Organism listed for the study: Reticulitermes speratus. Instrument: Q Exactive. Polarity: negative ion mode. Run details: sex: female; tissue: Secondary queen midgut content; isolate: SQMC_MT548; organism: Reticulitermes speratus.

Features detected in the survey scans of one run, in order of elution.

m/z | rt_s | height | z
274.8896 | 746 | 1.3e4 | -
489.8277 | 748 | 2.0e4 | -
475.8087 | 748 | 1.7e4 | -
357.0608 | 748 | 1.4e4 | -
573.7888 | 748 | 1.4e4 | -
301.9446 | 748 | 1.3e4 | -
540.8212 | 750 | 2.4e4 | -
536.8044 | 750 | 2.2e4 | -
410.8120 | 750 | 1.8e4 | -
508.8736 | 750 | 1.6e4 | -
473.8382 | 750 | 1.3e4 | -
488.8079 | 751 | 2.1e4 | -
358.8192 | 751 | 1.6e4 | -
523.8492 | 751 | 1.5e4 | -
379.8772 | 751 | 1.4e4 | -
348.8428 | 753 | 1.7e4 | -
237.8972 | 753 | 1.6e4 | -
465.8199 | 753 | 1.5e4 | -
378.9806 | 753 | 1.3e4 | -
475.8488 | 754 | 2.4e4 | -
585.8197 | 754 | 2.3e4 | -
648.9138 | 754 | 1.8e4 | -
459.8049 | 754 | 1.7e4 | -
386.8944 | 754 | 1.4e4 | -
406.8464 | 756 | 2.6e4 | -
474.8340 | 756 | 2.6e4 | -
318.9066 | 756 | 2.0e4 | -
488.8784 | 756 | 1.6e4 | -
540.3301 | 759 | 2.4e4 | -
463.8516 | 759 | 1.4e4 | -
296.9472 | 761 | 1.4e4 | -
384.8613 | 761 | 1.4e4 | -
434.8717 | 761 | 1.3e4 | -
236.9292 | 762 | 2.7e4 | -
518.8317 | 762 | 1.8e4 | -
342.8245 | 762 | 1.5e4 | -
310.8800 | 764 | 1.9e4 | -
480.9888 | 764 | 1.8e4 | -
453.8572 | 764 | 1.6e4 | -
277.1443 | 764 | 1.3e4 | -
